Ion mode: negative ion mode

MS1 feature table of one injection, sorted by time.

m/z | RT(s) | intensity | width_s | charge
425.086 | 542 | 2.7e5 | 19 | -
381.032 | 542 | 1.4e5 | 18 | -
277.038 | 543 | 1.6e5 | 10 | -
157.124 | 543 | 1.4e5 | 27 | -
333.028 | 543 | 9.3e4 | 6 | -
465.070 | 543 | 8.3e4 | 12 | -
159.030 | 543 | 7.3e4 | 7 | -
256.237 | 543 | 6.7e4 | 6 | -
190.950 | 543 | 6.4e4 | 6 | -
221.031 | 543 | 5.3e4 | 7 | -
318.052 | 544 | 6.7e5 | 6 | -
151.040 | 544 | 3.5e5 | 28 | -
112.040 | 544 | 7.2e4 | 15 | -
471.027 | 544 | 7.1e4 | 4 | -
275.089 | 544 | 6.9e4 | 7 | -
407.028 | 544 | 6.7e4 | 12 | -
495.080 | 544 | 6.0e4 | 13 | -
342.077 | 544 | 5.9e4 | 4 | -
397.026 | 544 | 4.8e4 | 9 | -
377.073 | 544 | 4.7e4 | 7 | -
276.073 | 544 | 4.6e4 | 4 | -
698.084 | 545 | 7.3e4 | 8 | -
337.089 | 545 | 5.7e4 | 7 | -
441.089 | 545 | 5.6e4 | 9 | -
367.072 | 545 | 5.0e4 | 7 | -
346.057 | 546 | 6.4e5 | 10 | -
339.058 | 546 | 4.9e5 | 10 | 1
407.064 | 546 | 4.6e5 | 23 | -
390.049 | 546 | 3.7e5 | 13 | -
193.024 | 546 | 2.8e5 | 24 | -
165.020 | 546 | 2.7e5 | 35 | -
146.059 | 546 | 2.3e5 | 6 | -
74.025 | 546 | 2.2e5 | 13 | -
379.070 | 546 | 2.1e5 | 8 | -
76.970 | 546 | 2.1e5 | 25 | -
694.133 | 546 | 1.9e5 | 11 | 1
278.999 | 546 | 1.7e5 | 6 | -
251.078 | 546 | 1.2e5 | 7 | -
479.086 | 546 | 1.0e5 | 10 | -
373.058 | 546 | 1.0e5 | 9 | -
232.984 | 546 | 8.8e4 | 6 | -
429.049 | 546 | 7.5e4 | 7 | -
421.063 | 546 | 7.4e4 | 7 | -
237.125 | 546 | 7.3e4 | 30 | -
541.057 | 546 | 6.9e4 | 11 | -
345.045 | 546 | 6.9e4 | 4 | -
619.099 | 546 | 6.9e4 | 7 | -
567.032 | 546 | 6.5e4 | 12 | -
366.069 | 546 | 6.1e4 | 12 | -
278.003 | 546 | 6.1e4 | 4 | -
322.022 | 546 | 6.0e4 | 3 | -
623.055 | 546 | 5.8e4 | 6 | -
331.049 | 546 | 5.5e4 | 12 | -
245.031 | 547 | 4.0e5 | 16 | -
449.075 | 547 | 2.1e5 | 7 | -
350.063 | 547 | 1.5e5 | 10 | -
372.039 | 547 | 1.2e5 | 6 | -
390.999 | 547 | 1.2e5 | 9 | -
367.077 | 547 | 7.2e4 | 10 | -
402.050 | 547 | 5.7e4 | 9 | -
112.988 | 547 | 6.7e5 | 30 | -
201.021 | 547 | 5.7e5 | 13 | -
361.023 | 547 | 4.2e5 | 7 | -
349.043 | 547 | 3.6e5 | 11 | -
255.233 | 547 | 3.4e5 | 35 | -
389.034 | 547 | 2.8e5 | 6 | -
73.029 | 547 | 2.8e5 | 6 | -
389.053 | 547 | 2.6e5 | 9 | -
109.041 | 547 | 2.0e5 | 7 | -
321.081 | 547 | 1.8e5 | 10 | -
360.027 | 547 | 1.8e5 | 4 | -
293.052 | 547 | 1.6e5 | 4 | -
371.084 | 547 | 1.6e5 | 7 | -
551.070 | 547 | 1.5e5 | 6 | 1
435.079 | 547 | 1.5e5 | 16 | -
370.060 | 547 | 1.2e5 | 6 | -
335.008 | 547 | 1.1e5 | 4 | -
276.037 | 547 | 9.9e4 | 4 | -
519.096 | 547 | 7.3e4 | 18 | -
320.062 | 547 | 6.5e4 | 3 | -
357.028 | 548 | 2.4e5 | 18 | -
387.068 | 549 | 4.6e5 | 13 | -
127.999 | 549 | 4.3e5 | 28 | -
102.020 | 549 | 4.3e5 | 34 | -
522.088 | 549 | 2.9e5 | 10 | 1
663.107 | 549 | 2.9e5 | 7 | -
341.073 | 549 | 2.4e5 | 10 | -
121.030 | 549 | 2.1e5 | 31 | -
373.022 | 549 | 2.1e5 | 4 | -
373.028 | 549 | 1.9e5 | 11 | -
407.045 | 549 | 1.9e5 | 8 | -
517.065 | 549 | 1.9e5 | 8 | 1
235.046 | 549 | 1.8e5 | 26 | -
327.034 | 549 | 1.8e5 | 9 | -
356.032 | 549 | 1.5e5 | 4 | -
343.077 | 549 | 1.3e5 | 7 | -
461.075 | 549 | 1.3e5 | 7 | -
448.078 | 549 | 1.2e5 | 6 | -
540.054 | 550 | 4.7e5 | 10 | -
372.032 | 550 | 2.7e5 | 4 | -
409.010 | 550 | 2.4e5 | 4 | -
233.031 | 550 | 2.3e5 | 34 | -
363.057 | 550 | 2.2e5 | 11 | -
533.060 | 550 | 2.0e5 | 16 | -
359.067 | 551 | 1.0e5 | 6 | -
211.002 | 551 | 6.7e5 | 6 | -
347.027 | 551 | 2.6e5 | 4 | -
393.038 | 551 | 2.6e5 | 4 | -
516.067 | 551 | 2.5e5 | 4 | -
300.040 | 551 | 2.5e5 | 4 | -
551.035 | 551 | 2.0e5 | 4 | -
352.083 | 553 | 4.6e4 | 6 | -
375.013 | 553 | 4.6e5 | 4 | -
72.993 | 553 | 3.8e5 | 29 | -
361.057 | 553 | 2.4e5 | 4 | -
392.037 | 554 | 5.4e5 | 22 | -
374.054 | 554 | 4.4e5 | 13 | -
351.232 | 554 | 4.1e5 | 7 | -
392.065 | 555 | 5.7e5 | 19 | -
376.006 | 555 | 4.3e5 | 12 | -
589.049 | 555 | 8.2e4 | 19 | -
536.079 | 555 | 8.0e4 | 26 | -
421.081 | 555 | 5.2e4 | 36 | -
350.050 | 556 | 6.2e5 | 13 | -
234.992 | 556 | 6.2e5 | 19 | -
351.236 | 556 | 3.9e5 | 4 | -
362.049 | 556 | 3.8e5 | 4 | -
437.021 | 557 | 4.8e5 | 22 | -
88.012 | 557 | 4.4e5 | 6 | -
351.087 | 557 | 3.9e5 | 13 | -
351.094 | 558 | 9.5e4 | 12 | -
550.061 | 559 | 3.2e5 | 4 | -
352.038 | 560 | 6.7e4 | 20 | -
390.017 | 560 | 6.4e4 | 25 | -
358.859 | 560 | 4.6e4 | 6 | -
372.041 | 560 | 4.6e4 | 6 | -
532.062 | 560 | 3.2e5 | 4 | -
364.042 | 560 | 3.1e5 | 12 | -
452.981 | 561 | 4.7e4 | 20 | -
154.999 | 562 | 6.7e5 | 7 | -
557.060 | 563 | 1.1e5 | 26 | 1
421.097 | 563 | 5.3e5 | 13 | 1
571.055 | 564 | 1.9e5 | 27 | -
423.080 | 564 | 5.8e4 | 10 | -
229.000 | 565 | 3.2e5 | 4 | -
587.029 | 566 | 4.6e4 | 23 | -
455.086 | 566 | 5.9e5 | 7 | -
307.067 | 566 | 3.2e5 | 4 | -
534.080 | 567 | 8.3e4 | 29 | -
454.089 | 567 | 7.8e4 | 13 | -
551.056 | 567 | 5.0e4 | 10 | -
543.064 | 567 | 3.3e5 | 4 | -
350.063 | 567 | 2.9e5 | 13 | -
359.067 | 569 | 1.3e5 | 16 | -
436.025 | 569 | 7.5e4 | 25 | -
362.048 | 569 | 6.5e4 | 7 | -
351.244 | 569 | 5.8e4 | 15 | -
682.133 | 569 | 5.0e4 | 15 | -
549.059 | 569 | 6.7e5 | 20 | -
389.014 | 569 | 6.5e5 | 23 | -
73.029 | 569 | 6.5e5 | 18 | -
354.066 | 569 | 5.3e5 | 19 | -
440.075 | 569 | 3.2e5 | 4 | -
419.010 | 569 | 2.6e5 | 4 | -
359.020 | 570 | 9.8e4 | 6 | -
542.064 | 570 | 7.1e4 | 29 | -
456.089 | 570 | 6.0e4 | 15 | -
348.064 | 570 | 6.3e5 | 9 | -
381.025 | 570 | 2.7e5 | 4 | -
386.114 | 570 | 2.5e5 | 4 | -
572.058 | 570 | 2.5e5 | 4 | -
361.059 | 572 | 3.1e5 | 10 | -
389.035 | 572 | 2.2e5 | 4 | -
406.093 | 572 | 1.9e5 | 4 | -
254.992 | 573 | 4.6e4 | 9 | -
243.063 | 573 | 4.5e4 | 12 | -
359.060 | 573 | 6.6e5 | 4 | -
265.056 | 573 | 2.2e5 | 4 | -
565.036 | 573 | 2.0e5 | 4 | -
533.114 | 573 | 1.6e5 | 3 | -
233.031 | 575 | 2.5e5 | 4 | -
412.063 | 575 | 1.6e5 | 6 | -
275.041 | 575 | 1.4e5 | 4 | -
489.070 | 576 | 7.6e4 | 23 | -
351.237 | 576 | 4.9e4 | 6 | -
390.081 | 576 | 5.5e5 | 10 | 1
361.023 | 576 | 4.2e5 | 12 | -
88.012 | 576 | 2.9e5 | 12 | -
95.014 | 576 | 2.8e5 | 6 | -
346.048 | 576 | 2.2e5 | 16 | -
321.047 | 576 | 1.9e5 | 18 | -
231.063 | 576 | 1.6e5 | 4 | -
348.047 | 576 | 1.4e5 | 7 | -
265.020 | 576 | 1.3e5 | 4 | -
303.036 | 576 | 1.3e5 | 6 | -
360.027 | 576 | 1.3e5 | 4 | -
438.071 | 576 | 1.3e5 | 4 | -
507.081 | 577 | 5.6e4 | 29 | -
392.052 | 578 | 6.8e5 | 50 | -
376.042 | 578 | 6.4e5 | 18 | 1
190.036 | 578 | 6.0e5 | 34 | -
732.140 | 578 | 4.2e5 | 9 | -
130.015 | 578 | 3.4e5 | 22 | -
78.959 | 578 | 3.0e5 | 6 | -
293.176 | 578 | 1.0e5 | 4 | -
573.148 | 578 | 9.5e4 | 4 | -
305.052 | 579 | 6.5e5 | 31 | -
201.022 | 579 | 6.2e5 | 16 | -
306.077 | 579 | 5.6e5 | 16 | 1
157.014 | 579 | 2.6e5 | 6 | -
372.039 | 579 | 2.3e5 | 18 | -
238.979 | 579 | 1.9e5 | 9 | -
355.053 | 579 | 1.4e5 | 12 | -
556.107 | 579 | 1.3e5 | 7 | -
349.042 | 581 | 5.5e5 | 27 | -
74.025 | 581 | 5.2e5 | 18 | -
127.999 | 581 | 3.9e5 | 13 | -
165.020 | 581 | 2.7e5 | 10 | -
88.988 | 581 | 2.6e5 | 40 | -
93.035 | 581 | 1.2e5 | 12 | -
233.031 | 581 | 1.2e5 | 10 | -
409.100 | 581 | 1.1e5 | 10 | -
332.063 | 581 | 1.1e5 | 4 | -
344.049 | 581 | 8.3e4 | 12 | -
378.001 | 581 | 7.6e4 | 3 | -
406.080 | 581 | 7.3e4 | 4 | -
344.061 | 582 | 2.3e5 | 14 | -
505.144 | 582 | 6.5e5 | 11 | -
183.062 | 582 | 3.1e5 | 16 | -
228.999 | 582 | 2.3e5 | 19 | -
322.079 | 582 | 2.1e5 | 8 | -
315.082 | 582 | 1.8e5 | 9 | -
228.065 | 582 | 1.6e5 | 6 | -
226.049 | 582 | 1.5e5 | 4 | -
139.004 | 582 | 1.3e5 | 7 | -
370.061 | 582 | 1.1e5 | 22 | -
232.083 | 582 | 1.1e5 | 7 | -
569.134 | 582 | 7.9e4 | 29 | -
384.051 | 582 | 7.8e4 | 4 | -
316.037 | 582 | 7.5e4 | 12 | -
265.084 | 582 | 6.4e4 | 4 | -
323.063 | 584 | 5.2e5 | 21 | 1
717.194 | 584 | 4.8e5 | 15 | -
147.043 | 584 | 4.7e5 | 13 | -
242.080 | 584 | 4.6e5 | 11 | 1
317.033 | 584 | 3.3e5 | 15 | 1
193.036 | 584 | 3.2e5 | 15 | -
894.230 | 584 | 2.6e5 | 13 | -
72.993 | 584 | 1.7e5 | 9 | -
409.009 | 584 | 1.6e5 | 9 | -
900.261 | 584 | 1.2e5 | 6 | -
306.055 | 584 | 1.2e5 | 4 | -
393.038 | 584 | 1.1e5 | 6 | -
230.067 | 584 | 1.1e5 | 6 | -
240.052 | 584 | 9.6e4 | 4 | -
320.063 | 584 | 9.1e4 | 13 | -
276.036 | 584 | 8.1e4 | 4 | -
227.202 | 584 | 7.9e4 | 4 | -
307.067 | 584 | 7.6e4 | 6 | 1
476.166 | 584 | 7.4e4 | 6 | -
390.999 | 584 | 7.2e4 | 19 | -
449.075 | 584 | 6.9e4 | 20 | -
422.063 | 584 | 6.8e4 | 4 | -
340.061 | 584 | 6.8e4 | 12 | -
659.234 | 584 | 6.5e4 | 6 | 1
295.032 | 584 | 6.4e4 | 4 | -
259.047 | 584 | 5.3e4 | 6 | -
688.215 | 585 | 1.7e5 | 9 | 1
122.985 | 585 | 4.9e5 | 19 | -
168.028 | 585 | 4.3e5 | 12 | -
152.012 | 585 | 3.9e5 | 15 | -
255.233 | 585 | 3.4e5 | 95 | 1
95.962 | 585 | 2.2e5 | 13 | -
280.036 | 585 | 1.9e5 | 8 | -
157.124 | 585 | 1.8e5 | 91 | -
427.126 | 585 | 1.6e5 | 4 | -
309.047 | 585 | 9.8e4 | 6 | -
235.046 | 585 | 8.8e4 | 4 | -
506.148 | 585 | 8.3e4 | 10 | 1
276.073 | 585 | 8.1e4 | 6 | -
351.094 | 585 | 7.8e4 | 6 | -
312.086 | 585 | 7.2e4 | 9 | -
331.001 | 585 | 6.9e4 | 4 | -
373.058 | 585 | 6.7e4 | 4 | -
345.065 | 585 | 6.6e4 | 4 | -
129.031 | 586 | 1.8e5 | 59 | -
149.046 | 586 | 1.6e5 | 34 | -
247.094 | 586 | 8.6e4 | 4 | -
226.997 | 586 | 7.0e4 | 4 | -
291.037 | 586 | 5.6e4 | 3 | -
254.249 | 586 | 5.6e4 | 4 | -
98.967 | 588 | 2.0e5 | 46 | -
374.087 | 588 | 1.8e5 | 25 | -
225.065 | 588 | 1.4e5 | 9 | -
118.999 | 588 | 1.1e5 | 43 | -
454.102 | 588 | 8.3e4 | 15 | -
350.063 | 588 | 8.2e4 | 3 | -
358.058 | 588 | 7.4e4 | 4 | -
402.050 | 588 | 7.2e4 | 24 | -
277.145 | 588 | 6.3e4 | 4 | -
337.090 | 588 | 6.0e4 | 4 | -
338.045 | 588 | 4.8e4 | 4 | -
350.074 | 589 | 5.7e5 | 12 | 1
339.058 | 589 | 5.0e5 | 18 | -
353.054 | 589 | 5.0e5 | 3 | -
112.988 | 589 | 4.7e5 | 7 | -
311.062 | 589 | 3.8e5 | 3 | -
318.052 | 589 | 3.7e5 | 11 | -
279.054 | 589 | 2.5e5 | 3 | -
307.048 | 589 | 1.6e5 | 6 | -
265.020 | 589 | 1.4e5 | 5 | -
111.020 | 589 | 1.3e5 | 18 | -
258.062 | 589 | 1.2e5 | 4 | -
112.040 | 589 | 1.2e5 | 12 | -
131.046 | 589 | 1.2e5 | 9 | -
302.053 | 589 | 1.1e5 | 4 | -
114.056 | 589 | 1.1e5 | 15 | -
261.062 | 589 | 1.1e5 | 14 | -
317.016 | 589 | 1.1e5 | 4 | -
551.121 | 589 | 1.0e5 | 25 | -
161.046 | 589 | 9.7e4 | 27 | -
179.056 | 589 | 8.9e4 | 6 | -
304.068 | 589 | 8.9e4 | 4 | -
362.054 | 589 | 8.4e4 | 4 | -
353.037 | 589 | 7.3e4 | 4 | -
230.031 | 589 | 6.4e4 | 4 | -
373.058 | 589 | 6.1e4 | 4 | -
344.980 | 589 | 5.5e4 | 4 | -
337.042 | 591 | 1.6e5 | 41 | -
143.108 | 591 | 1.6e5 | 32 | -
909.221 | 591 | 1.6e5 | 15 | -
363.057 | 591 | 1.2e5 | 12 | -
102.020 | 591 | 1.1e5 | 37 | -
157.051 | 591 | 9.3e4 | 9 | -
372.056 | 591 | 5.0e4 | 7 | -
396.057 | 591 | 4.8e4 | 4 | -
334.126 | 592 | 7.5e4 | 12 | -
88.040 | 592 | 2.8e5 | 12 | -
98.025 | 592 | 2.7e5 | 91 | -
392.097 | 592 | 1.1e5 | 15 | -
135.045 | 592 | 1.1e5 | 7 | -
397.070 | 592 | 1.0e5 | 34 | 1
491.129 | 592 | 1.0e5 | 6 | 1
367.238 | 592 | 6.9e4 | 22 | -
388.071 | 592 | 6.7e4 | 7 | -
318.084 | 592 | 6.6e4 | 4 | -
308.063 | 592 | 6.4e4 | 6 | -
733.187 | 592 | 6.2e4 | 9 | -
278.003 | 592 | 6.1e4 | 4 | -
247.046 | 592 | 5.9e4 | 4 | -
251.041 | 592 | 4.9e4 | 6 | -
283.067 | 592 | 4.5e4 | 4 | -
343.092 | 594 | 6.0e4 | 10 | -
550.118 | 594 | 4.5e5 | 31 | -
300.049 | 594 | 2.9e5 | 12 | -
568.131 | 594 | 2.7e5 | 31 | -
197.007 | 594 | 1.9e5 | 22 | -
171.140 | 594 | 1.0e5 | 10 | -
228.052 | 594 | 5.3e4 | 7 | -
570.134 | 594 | 4.8e4 | 4 | -
558.066 | 595 | 7.9e4 | 13 | 1
116.035 | 595 | 1.4e5 | 78 | -
123.902 | 595 | 1.1e5 | 18 | -
330.045 | 595 | 1.0e5 | 8 | -
139.004 | 595 | 8.7e4 | 18 | -
130.088 | 595 | 8.5e4 | 31 | -
315.097 | 595 | 6.7e4 | 6 | -
307.048 | 595 | 6.5e4 | 4 | -
112.999 | 595 | 6.4e4 | 7 | -
361.059 | 595 | 4.7e4 | 6 | -
191.011 | 597 | 2.2e5 | 13 | -
278.999 | 597 | 1.9e5 | 22 | -
166.055 | 597 | 1.8e5 | 86 | -
388.034 | 597 | 1.1e5 | 8 | -
364.070 | 597 | 1.1e5 | 13 | 1
129.056 | 597 | 1.1e5 | 18 | -
93.035 | 597 | 8.5e4 | 9 | -
436.082 | 597 | 7.3e4 | 10 | -
206.031 | 597 | 6.6e4 | 7 | -
460.078 | 597 | 6.0e4 | 10 | -
128.007 | 597 | 5.6e4 | 6 | -
476.083 | 597 | 5.3e4 | 13 | -
146.982 | 597 | 5.3e4 | 10 | -
354.073 | 597 | 5.2e4 | 9 | -
348.075 | 597 | 5.2e4 | 12 | -
367.084 | 597 | 5.1e4 | 10 | -
321.088 | 597 | 5.0e4 | 12 | -
366.867 | 597 | 4.8e4 | 18 | -
362.027 | 597 | 4.6e4 | 16 | -
394.068 | 598 | 6.1e5 | 49 | -
177.041 | 598 | 1.4e5 | 35 | -
72.993 | 598 | 1.2e5 | 7 | -
190.950 | 598 | 1.1e5 | 6 | -
185.112 | 598 | 1.1e5 | 10 | -
407.045 | 598 | 8.7e4 | 19 | -
152.035 | 598 | 8.4e4 | 15 | -
530.105 | 598 | 7.3e4 | 9 | 1
229.036 | 598 | 5.7e4 | 10 | -
380.064 | 598 | 5.7e4 | 19 | -
274.057 | 598 | 5.3e4 | 21 | -
